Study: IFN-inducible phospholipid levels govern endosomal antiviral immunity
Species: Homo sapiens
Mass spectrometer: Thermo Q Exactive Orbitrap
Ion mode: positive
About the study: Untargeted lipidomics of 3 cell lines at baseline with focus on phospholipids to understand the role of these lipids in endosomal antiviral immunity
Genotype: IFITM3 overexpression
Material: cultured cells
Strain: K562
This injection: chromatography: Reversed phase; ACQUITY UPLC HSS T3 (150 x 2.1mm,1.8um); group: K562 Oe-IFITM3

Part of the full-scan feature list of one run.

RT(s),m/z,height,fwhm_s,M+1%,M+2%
441,703.508,3.2e4,5,88,-
441,364.342,2.8e4,12,-,-
441,347.316,2.7e4,5,-,-
441,313.274,2.7e4,14,-,-
441,369.298,1.1e4,12,-,-
441,349.238,1.0e4,16,-,-
441,494.404,9.1e3,4,-,-
443,353.266,7.2e4,7,18,-
443,282.279,2.5e4,9,-,-
443,331.284,1.2e4,7,-,-
443,744.584,2.7e4,5,-,-
443,789.547,1.1e4,100,-,-
443,474.268,7.8e3,14,-,-
443,127.087,6.2e3,5,-,-
444,170.129,8.6e4,602,-,-
444,681.494,3.7e4,4,74,-
445,515.391,2.0e4,4,-,-
445,127.119,9.7e3,7,-,-
445,249.243,9.0e3,13,-,-
445,169.164,8.8e3,7,-,-
445,257.267,8.0e3,56,-,-
445,168.113,7.2e3,6,-,-
445,466.911,7.0e3,12,-,-
445,363.955,7.0e3,8,-,-
445,187.144,6.9e3,15,-,-
445,230.140,6.5e3,7,-,-
446,132.134,3.2e4,9,-,-
446,155.149,2.6e4,9,-,-
446,197.194,9.7e3,18,-,-
446,419.277,7.8e3,57,-,-
446,232.145,6.7e3,9,-,-
447,430.389,7.2e4,9,29,-
447,659.481,5.3e4,5,63,-
447,700.557,2.7e4,4,-,-
447,385.379,1.5e4,11,-,-
447,184.889,8.8e3,42,-,-
447,855.585,7.6e3,20,-,-
447,196.181,7.1e3,9,-,-
447,283.227,7.1e3,12,-,-
447,163.123,7.1e3,7,-,-
447,144.102,7.1e3,12,-,-
448,162.128,1.8e4,472,-,-
448,637.468,5.2e4,5,71,-
448,132.147,9.6e3,56,-,-
448,283.175,6.9e3,12,-,-
448,206.992,6.7e3,4,-,-
450,303.290,1.1e4,4,-,-
450,197.211,9.6e3,8,-,-
450,221.234,7.4e3,16,-,-
450,223.154,6.7e3,7,-,-
450,460.364,2.1e4,11,-,-
450,425.326,1.5e4,9,-,-
450,465.319,1.2e4,11,-,-
450,501.391,1.1e4,11,-,-
450,273.167,7.8e3,18,-,-
450,179.048,7.8e3,36,-,-
450,297.279,7.4e3,7,-,-
450,179.176,7.0e3,45,-,-
452,235.250,2.3e4,43,-,-
452,507.437,2.2e4,5,-,-
452,716.529,1.2e4,4,-,-
452,235.254,8.8e3,18,-,-
452,466.410,6.4e4,5,27,-
452,615.455,5.1e4,5,51,-
452,656.531,2.7e4,4,-,-
452,471.366,2.7e4,5,-,-
452,393.298,2.4e4,7,-,-
452,413.363,1.2e4,5,-,-
452,225.149,7.2e3,14,-,-
453,141.186,7.3e3,20,-,-
454,790.559,8.9e4,127,-,-
454,141.102,1.1e4,492,-,-
454,370.295,1.0e4,36,-,-
454,813.543,9.0e3,32,-,-
454,237.137,8.5e3,27,-,-
454,733.555,6.9e3,13,-,-
454,421.335,6.6e3,9,-,-
454,314.269,6.2e3,11,-,-
455,593.442,5.0e4,5,67,-
455,400.379,4.8e4,16,26,-
455,132.133,3.1e4,26,-,-
455,155.148,2.7e4,29,-,-
455,269.211,2.1e4,662,-,-
455,308.295,1.5e4,6,-,-
455,154.123,1.2e4,285,-,-
455,372.319,8.9e3,21,-,-
455,132.155,8.0e3,14,-,-
455,344.985,6.8e3,9,-,-
456,473.432,6.6e4,5,-,-
456,226.180,4.2e4,6,-,-
456,487.447,3.6e4,5,-,-
456,424.282,3.5e4,5,33,-
456,209.154,3.2e4,6,-,-
456,271.227,3.1e4,6,-,-
456,270.243,2.9e4,5,-,-
456,175.148,2.0e4,7,-,-
456,211.169,1.9e4,5,-,-
456,266.173,1.8e4,9,-,-
456,173.133,1.8e4,5,-,-
456,193.159,1.8e4,6,-,-
456,191.143,1.4e4,5,-,-
456,229.180,1.0e4,5,-,-
456,363.955,8.3e3,6,-,-
456,311.295,7.8e3,11,-,-
456,129.110,6.8e3,20,-,-
456,127.087,6.2e3,9,-,-
457,227.212,1.6e4,11,-,-
457,248.237,6.6e3,9,-,-
457,571.429,4.7e4,5,78,-
457,612.505,4.1e4,4,30,-
457,1124.824,1.7e4,4,-,-
457,182.165,8.5e3,23,-,-
457,790.628,7.0e3,20,-,-
459,132.143,3.3e4,11,-,-
459,427.339,1.3e4,4,-,-
459,174.128,1.1e4,303,-,-
459,238.228,6.8e3,25,-,-
459,422.384,4.4e4,4,-,-
459,463.411,3.3e4,5,-,-
459,405.357,1.6e4,4,-,-
459,273.167,8.5e3,5,-,-
459,204.175,6.2e3,5,-,-
461,134.100,3.7e4,289,-,-
461,141.133,2.1e4,45,-,-
461,132.084,1.6e4,324,-,-
461,132.096,1.2e4,150,-,-
461,187.144,8.7e3,32,-,-
461,155.101,8.5e3,40,-,-
461,137.108,8.4e3,87,-,-
461,218.191,6.1e3,9,-,-
461,549.416,4.3e4,4,55,-
461,132.133,3.5e4,18,-,-
461,155.148,2.7e4,15,-,-
461,1080.798,1.8e4,4,-,-
461,474.379,9.6e3,7,-,-
461,772.620,9.0e3,5,-,-
461,265.276,6.6e3,5,-,-
461,166.123,6.5e3,9,-,-
462,200.201,8.9e3,73,-,-
462,221.233,7.3e3,9,-,-
463,568.478,3.5e4,4,-,-
463,527.403,3.2e4,4,53,-
463,1036.772,1.9e4,4,61,-
463,257.267,7.9e3,4,-,-
463,295.227,7.2e3,4,-,-
463,239.978,6.9e3,14,-,-
463,476.307,6.7e3,4,-,-
463,411.322,6.3e3,9,-,-
463,289.932,5.8e3,7,-,-
464,385.235,1.6e4,11,-,-
464,365.105,8.9e3,37,-,-
464,129.130,8.2e3,18,-,-
464,299.258,8.0e3,11,-,-
464,170.118,7.0e3,6,-,-
465,363.253,4.6e4,13,25,-
465,812.539,1.8e4,112,-,-
465,551.355,7.8e3,19,-,-
465,213.149,6.1e3,4,-,-
466,253.264,9.6e3,18,-,-
466,197.211,8.1e3,13,-,-
466,505.390,2.9e4,4,-,-
466,992.745,2.0e4,4,-,-
466,260.081,9.7e3,21,-,-
466,256.227,9.0e3,5,-,-
466,363.955,8.1e3,7,-,-
466,224.026,7.5e3,9,-,-
466,333.335,7.3e3,10,-,-
468,141.133,2.1e4,14,-,-
468,385.331,1.6e4,7,-,-
468,419.384,1.6e4,4,-,-
468,524.452,3.5e4,5,-,-
468,407.313,1.4e4,8,-,-
468,132.181,1.2e4,194,-,-
468,262.150,8.3e3,10,-,-
468,718.536,6.8e3,9,-,-
468,151.123,6.6e3,19,-,-
470,473.432,6.0e4,5,27,-
470,266.173,2.9e4,5,-,-
470,424.282,2.9e4,5,36,-
470,155.149,2.8e4,9,-,-
470,270.243,2.5e4,7,-,-
470,163.148,2.1e4,18,-,-
470,362.303,1.9e4,4,-,-
470,221.175,1.8e4,4,-,-
470,483.377,1.6e4,5,-,-
470,191.143,1.3e4,5,-,-
470,488.395,1.2e4,13,-,-
470,169.177,9.7e3,13,-,-
470,543.401,9.5e3,43,-,-
470,244.191,9.3e4,5,-,-
470,399.326,6.0e4,7,27,-
470,250.178,5.1e4,5,-,-
470,226.180,3.7e4,6,-,-
470,182.191,3.5e4,45,22,-
470,271.227,3.5e4,6,-,-
470,209.154,3.1e4,5,-,-
470,487.447,3.1e4,5,-,-
470,175.148,2.3e4,5,-,-
470,417.336,2.3e4,7,-,-
470,193.159,1.8e4,6,-,-
